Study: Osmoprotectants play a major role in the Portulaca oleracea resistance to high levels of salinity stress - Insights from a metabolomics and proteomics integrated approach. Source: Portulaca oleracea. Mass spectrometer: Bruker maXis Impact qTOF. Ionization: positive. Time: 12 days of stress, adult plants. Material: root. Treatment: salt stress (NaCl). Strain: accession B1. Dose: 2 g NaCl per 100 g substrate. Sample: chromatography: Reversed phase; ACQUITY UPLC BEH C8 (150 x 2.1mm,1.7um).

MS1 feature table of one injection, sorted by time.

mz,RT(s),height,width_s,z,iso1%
151.9,1046,2.8e3,3,-,-
293.9,1046,1.6e3,4,-,-
130.0,1046,1.5e3,4,-,-
194.1,1046,2.1e3,8,-,-
313.9,1046,1.9e3,4,-,-
338.0,1047,1.5e3,2,-,-
161.0,1047,2.0e3,13,-,-
113.0,1048,1.5e3,3,-,-
179.0,1048,1.8e3,23,-,-
213.9,1049,1.4e3,4,-,-
231.9,1050,2.2e3,7,-,-
103.1,1050,1.3e3,1,-,-
157.0,1051,1.6e3,7,-,-
119.1,1051,1.2e3,2,-,-
149.0,1051,1.8e3,13,-,-
176.0,1051,2.3e3,26,-,-
161.0,1051,1.9e3,10,-,-
174.0,1052,2.4e3,35,-,-
105.0,1052,1.6e3,10,-,-
303.9,1052,1.2e3,6,-,-
295.9,1053,2.0e3,3,-,-
287.9,1053,2.6e3,12,-,-
282.9,1053,1.4e3,5,-,-
471.8,1053,1.3e3,8,-,-
185.0,1054,1.4e3,2,-,-
246.9,1054,1.7e3,15,-,-
408.8,1054,1.2e3,3,-,-
204.0,1055,2.8e3,2,-,-
280.9,1055,2.2e3,12,-,-
426.8,1055,2.0e3,21,-,-
194.1,1056,1.9e3,13,-,-
200.0,1056,1.8e3,14,-,-
116.0,1056,1.7e3,3,-,-
338.0,1057,2.3e3,14,-,-
119.1,1057,1.5e3,4,-,-
216.0,1057,1.2e3,7,-,-
115.0,1057,1.7e3,6,-,-
305.9,1057,2.4e3,16,-,-
295.9,1057,2.4e3,8,-,-
276.9,1057,2.4e3,24,-,-
130.0,1058,1.3e3,4,-,-
264.9,1058,2.5e3,13,-,-
162.0,1058,1.2e3,4,-,-
158.0,1059,1.2e3,4,-,-
118.9,1059,2.1e3,17,-,-
275.9,1061,1.5e3,2,-,-
105.0,1062,1.5e3,3,-,-
89.5,1063,1.4e3,3,-,-
202.0,1064,1.3e3,3,-,-
161.0,1064,1.2e3,5,-,-
103.1,1064,1.4e3,3,-,-
149.0,1065,1.6e3,13,-,-
200.0,1065,1.3e3,4,-,-
115.0,1066,1.5e3,2,-,-
183.0,1066,2.1e3,3,-,-
154.0,1066,1.3e3,4,-,-
183.0,1068,1.9e3,2,-,-
119.0,1068,1.6e3,11,-,-
295.9,1069,1.8e3,6,-,-
179.0,1069,1.5e3,6,-,-
109.5,1069,1.4e3,3,-,-
183.0,1069,1.8e3,7,-,-
96.5,1069,1.9e3,6,-,-
149.0,1070,1.4e3,2,-,-
98.0,1070,1.8e3,2,-,-
102.1,1070,2.7e3,54,-,-
105.0,1070,2.2e3,10,-,-
161.0,1071,1.3e3,3,-,-
149.0,1072,1.6e3,6,-,-
109.5,1072,1.5e3,3,-,-
105.0,1072,2.2e3,8,-,-
104.5,1072,1.5e3,4,-,-
204.0,1072,2.5e3,12,-,-
140.0,1073,1.6e3,5,-,-
96.5,1074,1.5e3,4,-,-
174.0,1076,1.3e3,3,-,-
98.0,1077,2.4e3,11,-,-
119.1,1077,1.5e3,4,-,-
119.1,1078,1.7e3,9,-,-
99.0,1078,1.3e3,2,-,-
204.0,1079,1.8e3,18,-,-
105.0,1082,1.6e3,5,-,-
96.5,1082,1.3e3,5,-,-
98.0,1086,1.5e3,4,-,-
119.1,1091,1.8e3,17,-,-
86.0,1091,1.3e3,3,-,-
146.0,1092,1.6e3,4,-,-
87.5,1093,1.2e3,2,-,-
149.0,1095,2.0e3,25,-,-
146.0,1096,1.2e3,4,-,-
219.0,1097,1.7e3,6,-,-
87.5,1097,1.2e3,3,-,-
88.0,1099,1.4e3,3,-,-
187.0,1100,1.6e3,3,-,-
105.0,1102,1.8e3,11,-,-
119.1,1103,1.3e3,5,-,-
96.5,1105,1.5e3,5,-,-
149.0,1110,1.8e3,38,-,-
119.1,1111,1.4e3,6,-,-
178.0,1111,1.7e3,5,-,-
131.0,1114,1.7e3,3,-,-
135.9,1116,1.6e3,10,-,-
107.0,1116,1.4e3,3,-,-
119.1,1121,1.6e3,9,-,-
107.0,1123,1.4e3,1,-,-
105.0,1126,1.8e3,17,-,-
97.0,1128,1.6e3,7,-,-
119.1,1128,1.2e3,4,-,-
135.9,1134,1.3e3,3,-,-
132.0,1135,1.6e3,3,-,-
105.0,1135,1.9e3,8,-,-
119.1,1138,1.2e3,2,-,-
201.0,1139,1.7e3,3,-,-
149.0,1143,1.8e3,29,-,-
96.5,1144,1.4e3,15,-,-
205.0,1148,1.6e3,12,-,-
119.1,1149,1.5e3,11,-,-
98.5,1150,1.4e3,4,-,-
103.1,1150,2.3e3,112,-,-
114.0,1152,1.5e3,9,-,-
105.0,1152,1.6e3,11,-,-
238.0,1153,1.7e3,26,-,-
175.0,1153,1.1e3,5,-,-
98.5,1156,1.3e3,2,-,-
105.0,1159,1.9e3,17,-,-
135.9,1159,1.3e3,3,-,-
98.5,1159,1.2e3,3,-,-
205.0,1162,1.4e3,10,-,-
96.5,1166,1.2e3,4,-,-
135.9,1168,1.3e3,4,-,-
238.0,1171,1.6e3,4,-,-
149.0,1174,1.5e3,4,-,-
105.0,1175,2.1e3,4,-,-
96.0,1175,1.6e3,3,-,-
96.5,1178,1.6e3,12,-,-
102.1,1179,1.5e3,3,-,-
205.0,1182,1.8e3,9,-,-
96.0,1182,1.2e3,2,-,-
149.0,1183,1.7e3,12,-,-
105.0,1191,1.9e3,14,-,-
205.0,1191,1.3e3,3,-,-
238.0,1191,1.1e3,2,-,-
96.5,1192,1.4e3,3,-,-
205.0,1198,1.2e3,4,-,-
119.1,1199,1.4e3,7,-,-
87.0,1200,1.4e3,5,-,-
236.0,1200,1.4e3,6,-,-
238.0,1202,1.4e3,4,-,-
205.0,1203,1.2e3,4,-,-
119.1,1204,1.2e3,2,-,-
